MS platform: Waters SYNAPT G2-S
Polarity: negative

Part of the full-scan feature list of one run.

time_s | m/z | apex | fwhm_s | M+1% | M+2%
15 | 600.767 | 8.5e2 | 23 | - | -
15 | 586.793 | 5.6e2 | 23 | - | -
26 | 132.867 | 9.1e2 | 20 | - | -
31 | 653.784 | 4.3e2 | 20 | - | -
35 | 316.946 | 4.4e4 | 21 | 6 | 3
35 | 384.932 | 2.8e4 | 21 | 6 | 3
35 | 452.918 | 2.5e4 | 17 | - | -
35 | 520.904 | 2.0e4 | 17 | - | -
35 | 588.890 | 1.8e4 | 17 | - | -
35 | 604.864 | 1.4e4 | 21 | 10 | 11
35 | 656.876 | 1.2e4 | 25 | - | -
35 | 672.849 | 1.1e4 | 21 | - | -
35 | 808.821 | 1.1e4 | 24 | - | -
35 | 740.835 | 1.1e4 | 20 | - | -
35 | 756.808 | 9.4e3 | 21 | - | -
35 | 724.862 | 9.4e3 | 25 | - | -
35 | 620.836 | 8.9e3 | 21 | 11 | 15
35 | 688.822 | 8.4e3 | 21 | 15 | -
35 | 824.794 | 8.3e3 | 21 | - | -
35 | 374.903 | 2.1e3 | 21 | - | -
35 | 280.897 | 1.6e3 | 21 | - | -
35 | 312.834 | 1.2e3 | 21 | - | -
35 | 333.934 | 8.7e2 | 21 | - | -
35 | 773.784 | 8.7e2 | 21 | - | -
38 | 248.959 | 5.2e4 | 21 | 4 | 2
38 | 112.986 | 2.6e4 | 21 | 2 | -
38 | 415.221 | 2.3e4 | 16 | 23 | -
38 | 339.197 | 1.6e4 | 25 | 20 | 7
38 | 536.877 | 1.5e4 | 21 | 11 | 10
38 | 468.891 | 1.4e4 | 21 | 9 | 13
38 | 180.973 | 1.4e4 | 21 | - | -
38 | 840.768 | 5.4e3 | 21 | - | -
38 | 483.208 | 5.3e3 | 16 | - | -
38 | 673.312 | 4.4e3 | 16 | 51 | -
38 | 769.491 | 4.3e3 | 12 | - | -
38 | 233.972 | 4.0e3 | 16 | - | -
38 | 776.487 | 2.9e3 | 16 | - | -
38 | 306.917 | 2.7e3 | 21 | - | -
38 | 279.232 | 2.4e3 | 16 | - | -
38 | 305.080 | 2.3e3 | 12 | - | -
38 | 798.793 | 2.1e3 | 16 | - | -
38 | 730.806 | 2.1e3 | 16 | - | -
38 | 442.889 | 2.0e3 | 16 | - | -
38 | 758.810 | 2.0e3 | 16 | - | -
38 | 594.834 | 2.0e3 | 16 | - | -
38 | 510.876 | 1.9e3 | 21 | - | -
38 | 388.249 | 1.9e3 | 16 | - | -
38 | 435.202 | 1.8e3 | 29 | - | -
38 | 662.821 | 1.7e3 | 16 | - | -
38 | 814.765 | 1.7e3 | 16 | - | -
38 | 774.783 | 1.5e3 | 16 | - | -
38 | 526.848 | 1.4e3 | 34 | - | -
38 | 554.848 | 1.4e3 | 21 | - | -
38 | 308.915 | 1.3e3 | 16 | - | -
38 | 102.956 | 1.3e3 | 16 | - | -
38 | 748.820 | 1.2e3 | 38 | - | -
38 | 816.810 | 1.2e3 | 16 | - | -
38 | 832.783 | 1.2e3 | 16 | - | -
38 | 134.046 | 9.9e2 | 17 | - | -
38 | 240.928 | 9.8e2 | 16 | - | -
38 | 170.942 | 8.3e2 | 17 | - | -
38 | 762.753 | 7.9e2 | 21 | - | -
38 | 816.762 | 7.8e2 | 29 | - | -
38 | 596.834 | 6.0e2 | 24 | - | -
38 | 612.807 | 5.2e2 | 21 | - | -
38 | 654.783 | 5.0e2 | 32 | - | -
38 | 197.962 | 5.0e2 | 34 | - | -
43 | 116.928 | 2.1e4 | 33 | - | -
43 | 307.192 | 3.4e3 | 25 | - | -
43 | 117.929 | 3.2e3 | 33 | - | -
43 | 342.870 | 1.9e3 | 26 | - | -
43 | 410.857 | 1.9e3 | 26 | - | -
43 | 358.843 | 1.4e3 | 16 | - | -
43 | 114.934 | 1.0e3 | 29 | - | -
43 | 546.829 | 8.1e2 | 12 | - | -
47 | 337.203 | 2.8e3 | 22 | - | -
47 | 426.829 | 1.2e3 | 22 | - | -
52 | 571.282 | 7.6e3 | 22 | - | -
52 | 595.280 | 3.8e3 | 22 | - | -
52 | 146.923 | 3.5e3 | 26 | - | -
52 | 599.313 | 3.1e3 | 22 | - | -
52 | 597.295 | 1.9e3 | 22 | - | -
52 | 435.246 | 1.6e3 | 22 | - | -
52 | 188.941 | 8.0e2 | 22 | - | -
56 | 187.941 | 4.0e3 | 21 | - | -
56 | 409.232 | 3.5e3 | 17 | - | -
56 | 437.263 | 3.3e3 | 30 | 27 | -
56 | 231.931 | 3.1e3 | 17 | - | -
56 | 433.232 | 1.9e3 | 17 | - | -
56 | 342.833 | 1.8e3 | 29 | - | -
56 | 157.931 | 1.7e3 | 17 | - | -
56 | 793.389 | 1.5e3 | 21 | - | -
56 | 388.870 | 1.5e3 | 12 | - | -
56 | 200.879 | 1.3e3 | 21 | - | -
56 | 276.895 | 1.3e3 | 12 | - | -
56 | 456.855 | 1.0e3 | 32 | - | -
56 | 129.936 | 9.3e2 | 38 | - | -
56 | 437.216 | 7.8e2 | 33 | - | -
61 | 129.976 | 2.0e3 | 33 | - | -
61 | 303.860 | 1.7e3 | 24 | - | -
61 | 294.828 | 1.7e3 | 62 | - | -
61 | 358.840 | 5.9e2 | 29 | - | -
61 | 348.999 | 4.5e2 | 17 | - | -
64 | 168.989 | 5.9e3 | 26 | - | -
64 | 134.866 | 3.0e3 | 20 | - | -
64 | 132.868 | 2.7e3 | 20 | - | -
64 | 164.927 | 1.9e3 | 17 | - | -
64 | 149.995 | 1.5e3 | 29 | - | -
64 | 136.910 | 1.5e3 | 20 | - | -
64 | 136.863 | 1.4e3 | 17 | - | -
64 | 230.881 | 1.4e3 | 15 | - | -
64 | 296.615 | 1.2e3 | 20 | - | -
64 | 316.871 | 1.0e3 | 29 | - | -
64 | 326.829 | 9.2e2 | 15 | - | -
64 | 321.041 | 8.6e2 | 29 | - | -
64 | 384.856 | 6.8e2 | 34 | - | -
64 | 328.826 | 5.0e2 | 20 | - | -
68 | 184.877 | 5.0e3 | 15 | - | -
68 | 180.900 | 2.9e3 | 15 | - | -
68 | 310.856 | 2.1e3 | 17 | - | -
68 | 320.034 | 1.3e3 | 29 | - | -
68 | 207.994 | 1.0e3 | 24 | - | -
68 | 182.897 | 1.0e3 | 20 | - | -
68 | 330.805 | 9.3e2 | 20 | - | -
68 | 248.886 | 6.2e2 | 15 | - | -
68 | 102.957 | 5.2e2 | 32 | - | -
68 | 213.975 | 5.1e2 | 15 | - | -
68 | 229.873 | 4.4e2 | 69 | - | -
72 | 199.996 | 1.1e4 | 29 | 20 | -
72 | 146.938 | 6.3e3 | 106 | - | -
72 | 150.915 | 4.7e3 | 122 | - | -
72 | 422.979 | 4.3e3 | 24 | 22 | 10
72 | 336.856 | 3.3e3 | 41 | - | -
72 | 612.777 | 1.4e3 | 33 | - | -
72 | 200.996 | 1.4e3 | 24 | - | -
72 | 215.001 | 8.4e2 | 20 | - | -
72 | 538.777 | 8.1e2 | 45 | - | -
72 | 205.978 | 7.7e2 | 17 | - | -
72 | 199.007 | 7.6e2 | 24 | - | -
72 | 618.756 | 6.6e2 | 49 | - | -
72 | 195.905 | 6.4e2 | 77 | - | -
72 | 159.893 | 6.3e2 | 114 | - | -
72 | 524.841 | 6.2e2 | 74 | - | -
72 | 160.019 | 6.2e2 | 24 | - | -
72 | 406.824 | 5.2e2 | 36 | - | -
72 | 196.884 | 4.2e2 | 45 | - | -
76 | 190.928 | 8.5e3 | 78 | - | -
76 | 240.909 | 5.9e3 | 125 | - | -
76 | 326.901 | 4.0e3 | 130 | - | -
76 | 394.887 | 3.8e3 | 147 | - | -
76 | 340.833 | 3.5e3 | 49 | 18 | -
76 | 258.915 | 3.3e3 | 97 | - | -
76 | 102.949 | 2.9e3 | 94 | - | -
76 | 166.910 | 2.6e3 | 162 | - | -
76 | 408.819 | 2.5e3 | 57 | 29 | 22
76 | 476.805 | 1.9e3 | 50 | - | -
76 | 472.828 | 1.6e3 | 49 | - | -
76 | 544.790 | 1.1e3 | 25 | - | -
76 | 540.814 | 1.1e3 | 34 | - | -
76 | 576.728 | 8.1e2 | 29 | 40 | -
76 | 206.973 | 8.0e2 | 29 | - | -
76 | 476.771 | 7.7e2 | 54 | - | -
76 | 250.840 | 7.0e2 | 41 | - | -
76 | 608.799 | 6.6e2 | 32 | - | -
76 | 404.842 | 6.5e2 | 40 | - | -
76 | 478.803 | 5.9e2 | 54 | - | -
76 | 152.895 | 5.3e2 | 52 | - | -
76 | 438.953 | 5.2e2 | 20 | - | -
76 | 196.903 | 5.0e2 | 182 | - | -
81 | 194.905 | 7.4e3 | 122 | - | -
81 | 460.833 | 1.2e3 | 37 | - | -
81 | 262.857 | 1.1e3 | 69 | - | -
81 | 358.871 | 9.2e2 | 122 | - | -
81 | 338.837 | 7.7e2 | 29 | - | -
81 | 498.783 | 7.4e2 | 53 | - | -
81 | 400.846 | 4.9e2 | 49 | - | -
81 | 673.349 | 4.9e2 | 149 | - | -
81 | 644.714 | 4.8e2 | 37 | - | -
81 | 680.763 | 4.7e2 | 89 | - | -
81 | 274.884 | 4.4e2 | 40 | - | -
81 | 389.807 | 4.4e2 | 42 | - | -
84 | 307.854 | 4.3e3 | 49 | 22 | 10
84 | 195.912 | 2.7e3 | 93 | - | -
84 | 521.767 | 1.6e3 | 40 | 27 | 30
84 | 339.826 | 1.2e3 | 20 | - | -
84 | 443.860 | 1.2e3 | 114 | - | -
84 | 475.798 | 1.1e3 | 45 | - | -
84 | 575.755 | 9.1e2 | 48 | 34 | -
84 | 543.783 | 8.3e2 | 57 | - | -
84 | 241.910 | 7.1e2 | 49 | - | -
84 | 117.936 | 7.0e2 | 42 | - | -
84 | 143.935 | 6.1e2 | 82 | - | -
84 | 507.769 | 5.5e2 | 98 | - | -
84 | 441.787 | 5.4e2 | 62 | - | -
84 | 261.849 | 5.1e2 | 57 | - | -
84 | 573.784 | 4.9e2 | 17 | - | -
84 | 679.757 | 4.8e2 | 102 | - | -
84 | 453.817 | 4.5e2 | 48 | - | -
89 | 239.902 | 8.6e3 | 279 | - | -
89 | 289.883 | 3.1e3 | 263 | 26 | 29
89 | 207.930 | 2.7e3 | 118 | - | -
89 | 443.826 | 2.0e3 | 52 | 20 | -
89 | 379.817 | 1.6e3 | 42 | 15 | -
89 | 312.170 | 1.6e3 | 309 | - | -
89 | 375.840 | 1.4e3 | 49 | - | -
89 | 466.850 | 1.4e3 | 195 | - | -
89 | 148.900 | 1.1e3 | 134 | - | -
89 | 492.800 | 9.9e2 | 42 | - | -
89 | 211.908 | 9.9e2 | 82 | - | -
89 | 447.805 | 9.4e2 | 48 | - | -
89 | 162.893 | 7.5e2 | 78 | - | -
89 | 524.736 | 7.2e2 | 25 | 48 | -
89 | 574.752 | 6.9e2 | 32 | - | -
89 | 237.906 | 6.8e2 | 45 | - | -
89 | 191.932 | 6.0e2 | 77 | - | -
89 | 628.743 | 5.6e2 | 36 | - | -
89 | 173.871 | 5.6e2 | 52 | - | -
89 | 459.824 | 5.5e2 | 65 | - | -
89 | 589.752 | 5.5e2 | 53 | - | -
89 | 456.751 | 5.3e2 | 17 | - | -
89 | 240.870 | 4.9e2 | 145 | - | -
89 | 340.859 | 4.6e2 | 20 | - | -
89 | 241.883 | 4.4e2 | 60 | - | -
89 | 391.838 | 4.2e2 | 57 | - | -
89 | 299.813 | 4.1e2 | 48 | - | -
93 | 145.931 | 8.6e3 | 102 | - | -
93 | 235.925 | 5.5e3 | 97 | - | -
93 | 352.850 | 2.5e3 | 42 | - | -
93 | 297.151 | 2.1e3 | 268 | - | -
93 | 151.923 | 2.1e3 | 77 | - | -
93 | 407.811 | 1.4e3 | 60 | - | -
93 | 161.926 | 8.6e2 | 77 | - | -
93 | 241.898 | 8.1e2 | 40 | - | -
93 | 323.851 | 5.9e2 | 32 | - | -
93 | 227.883 | 5.2e2 | 40 | - | -
93 | 428.791 | 5.2e2 | 52 | - | -
93 | 279.855 | 4.7e2 | 33 | - | -
93 | 575.722 | 4.7e2 | 37 | - | -
93 | 689.321 | 4.5e2 | 69 | - | -
93 | 344.809 | 4.5e2 | 49 | - | -
93 | 371.880 | 4.3e2 | 42 | - | -
93 | 545.788 | 4.3e2 | 45 | - | -
93 | 295.831 | 4.2e2 | 44 | - | -
96 | 420.837 | 1.7e3 | 42 | 24 | -
96 | 339.863 | 1.5e3 | 40 | - | -
96 | 356.828 | 1.4e3 | 37 | - | -
96 | 311.831 | 1.4e3 | 49 | - | -
96 | 335.888 | 8.0e2 | 45 | - | -
96 | 271.873 | 7.6e2 | 57 | - | -
96 | 357.834 | 6.9e2 | 20 | - | -
96 | 278.853 | 6.5e2 | 48 | - | -
96 | 149.907 | 6.4e2 | 85 | - | -
96 | 457.792 | 5.8e2 | 48 | - | -
96 | 327.179 | 5.7e2 | 40 | - | -
96 | 556.808 | 5.5e2 | 53 | - | -
96 | 439.784 | 5.5e2 | 40 | - | -
96 | 496.779 | 5.2e2 | 25 | - | -
96 | 233.930 | 4.9e2 | 69 | - | -
96 | 643.741 | 4.8e2 | 44 | - | -
96 | 196.976 | 4.4e2 | 15 | - | -
96 | 687.364 | 4.3e2 | 33 | - | -
96 | 407.183 | 4.1e2 | 82 | - | -
101 | 311.166 | 7.3e3 | 292 | - | -
101 | 243.879 | 1.8e3 | 170 | - | -
101 | 263.865 | 1.7e3 | 60 | 26 | -
101 | 101.941 | 1.5e3 | 93 | - | -
101 | 424.813 | 1.4e3 | 32 | - | -
101 | 163.941 | 1.3e3 | 42 | - | -
101 | 167.918 | 1.1e3 | 65 | - | -
101 | 371.898 | 1.1e3 | 105 | - | -
101 | 217.860 | 9.2e2 | 42 | - | -
101 | 488.824 | 9.0e2 | 40 | - | -
101 | 297.899 | 9.0e2 | 134 | - | -
101 | 611.770 | 8.5e2 | 53 | - | -
101 | 660.706 | 7.0e2 | 17 | - | -
101 | 592.719 | 6.2e2 | 20 | - | -
101 | 379.152 | 6.2e2 | 70 | - | -
101 | 507.870 | 5.1e2 | 93 | - | -
101 | 525.774 | 4.6e2 | 62 | - | -
101 | 183.012 | 4.4e2 | 24 | - | -
101 | 566.769 | 4.3e2 | 48 | - | -
101 | 445.831 | 4.1e2 | 33 | - | -
104 | 187.006 | 1.5e3 | 316 | - | -
104 | 407.845 | 1.4e3 | 275 | - | -
104 | 375.874 | 1.3e3 | 268 | - | -
104 | 365.884 | 1.3e3 | 93 | - | -
104 | 317.878 | 1.1e3 | 235 | - | -
104 | 329.870 | 7.0e2 | 52 | - | -
104 | 393.168 | 6.9e2 | 73 | - | -
104 | 511.812 | 6.6e2 | 45 | - | -
104 | 439.887 | 5.6e2 | 45 | - | -
104 | 582.767 | 4.7e2 | 48 | - | -
109 | 325.182 | 8.9e3 | 309 | - | -
109 | 397.856 | 1.6e3 | 284 | - | -
109 | 285.907 | 7.9e2 | 93 | - | -
109 | 186.929 | 7.6e2 | 65 | - | -
109 | 511.846 | 6.0e2 | 65 | - | -
109 | 411.786 | 6.0e2 | 45 | - | -
109 | 659.332 | 5.0e2 | 72 | - | -
113 | 427.855 | 7.2e2 | 53 | - | -
113 | 530.859 | 6.0e2 | 138 | - | -
113 | 385.868 | 6.0e2 | 93 | - | -
118 | 330.877 | 1.4e3 | 114 | - | -
118 | 327.903 | 4.9e2 | 73 | - | -
118 | 221.836 | 4.5e2 | 40 | - | -
121 | 376.882 | 9.4e2 | 90 | - | -
121 | 237.870 | 4.3e2 | 65 | - | -
121 | 164.927 | 4.1e2 | 98 | - | -
125 | 543.817 | 6.4e2 | 62 | - | -
125 | 308.896 | 5.9e2 | 130 | - | -
125 | 439.816 | 5.3e2 | 32 | - | -
129 | 236.927 | 6.3e2 | 60 | - | -
133 | 462.872 | 9.6e2 | 97 | - | -
138 | 192.909 | 6.9e2 | 65 | - | -
138 | 307.888 | 6.5e2 | 242 | - | -
141 | 602.822 | 8.8e2 | 52 | - | -
146 | 398.863 | 1.9e3 | 207 | - | -
153 | 465.842 | 1.1e3 | 130 | - | -
158 | 534.836 | 1.3e3 | 187 | - | -
158 | 298.154 | 6.5e2 | 77 | - | -
158 | 512.852 | 5.0e2 | 134 | - | -
161 | 528.819 | 7.7e2 | 28 | - | -
161 | 172.991 | 6.7e2 | 85 | - | -
166 | 592.830 | 4.3e2 | 106 | - | -
174 | 444.867 | 9.4e2 | 195 | - | -
178 | 598.844 | 5.4e2 | 97 | - | -
186 | 238.931 | 5.4e2 | 68 | - | -
203 | 327.187 | 4.3e2 | 73 | - | -
206 | 543.785 | 4.8e2 | 57 | - | -
210 | 327.178 | 6.2e2 | 190 | - | -
210 | 160.893 | 5.1e2 | 45 | - | -
210 | 144.923 | 4.2e2 | 41 | - | -
214 | 443.862 | 1.0e3 | 45 | - | -
218 | 408.847 | 4.3e2 | 25 | - | -
218 | 453.139 | 4.2e2 | 57 | - | -
223 | 254.924 | 5.5e2 | 187 | - | -
223 | 164.895 | 4.4e2 | 93 | - | -
226 | 180.973 | 2.2e3 | 370 | - | -
226 | 601.813 | 6.9e2 | 52 | - | -
226 | 421.807 | 4.6e2 | 105 | - | -
226 | 679.791 | 4.2e2 | 35 | - | -
231 | 533.829 | 8.4e2 | 52 | - | -
231 | 322.911 | 5.5e2 | 85 | - | -
234 | 310.929 | 1.7e3 | 281 | - | -
234 | 588.889 | 1.1e3 | 215 | - | -
234 | 249.963 | 5.3e2 | 227 | - | -
238 | 527.812 | 5.0e2 | 255 | - | -
238 | 196.910 | 4.9e2 | 37 | - | -
238 | 456.857 | 4.9e2 | 65 | - | -
238 | 392.845 | 4.4e2 | 88 | - | -
243 | 514.887 | 1.0e3 | 247 | - | -
243 | 184.915 | 4.1e2 | 187 | - | -
243 | 689.321 | 4.1e2 | 138 | - | -
246 | 378.915 | 1.9e3 | 276 | - | -
246 | 241.899 | 4.3e2 | 90 | - | -
251 | 520.904 | 1.3e3 | 320 | - | -
251 | 359.868 | 5.4e2 | 65 | - | -
251 | 612.775 | 4.5e2 | 90 | - | -
254 | 242.942 | 3.1e3 | 350 | 8 | -
259 | 675.308 | 4.2e2 | 110 | - | -
263 | 272.880 | 6.3e2 | 28 | - | -
263 | 261.849 | 5.2e2 | 155 | - | -
266 | 582.872 | 7.6e2 | 53 | - | -
266 | 254.915 | 5.6e2 | 292 | - | -
266 | 670.809 | 4.7e2 | 20 | - | -
266 | 447.798 | 4.5e2 | 28 | - | -
271 | 339.907 | 5.0e2 | 60 | - | -
271 | 191.932 | 4.3e2 | 88 | - | -
275 | 546.828 | 5.3e2 | 48 | - | -
279 | 379.153 | 4.4e2 | 97 | - | -
283 | 679.791 | 4.2e2 | 17 | - | -
288 | 313.162 | 5.0e2 | 113 | - | -
288 | 102.957 | 4.2e2 | 90 | - | -
291 | 248.959 | 5.5e3 | 292 | - | -
295 | 384.932 | 2.2e3 | 267 | - | -
295 | 376.878 | 6.7e2 | 80 | - | -
295 | 321.855 | 4.1e2 | 20 | - | -
299 | 446.901 | 1.3e3 | 210 | - | -
299 | 611.804 | 5.0e2 | 170 | - | -
299 | 411.787 | 4.3e2 | 60 | - | -
303 | 114.934 | 5.5e2 | 32 | - | -
303 | 650.859 | 5.2e2 | 41 | - | -
303 | 324.859 | 4.2e2 | 102 | - | -
308 | 475.831 | 1.2e3 | 275 | - | -
308 | 291.882 | 6.5e2 | 73 | - | -
308 | 497.813 | 4.4e2 | 175 | - | -
308 | 488.823 | 4.2e2 | 73 | - | -
311 | 529.784 | 4.2e2 | 158 | - | -
316 | 358.874 | 4.6e2 | 48 | - | -
319 | 507.801 | 5.5e2 | 70 | - | -
319 | 407.183 | 4.4e2 | 85 | - | -
319 | 272.881 | 4.3e2 | 57 | - | -
319 | 254.925 | 4.3e2 | 81 | - | -
328 | 118.927 | 5.0e2 | 102 | - | -
328 | 543.785 | 4.6e2 | 37 | - | -
328 | 285.906 | 4.6e2 | 57 | - | -
328 | 241.899 | 4.5e2 | 72 | - | -
328 | 265.826 | 4.2e2 | 158 | - | -
328 | 159.895 | 4.1e2 | 32 | - | -
331 | 410.853 | 5.3e2 | 28 | - | -
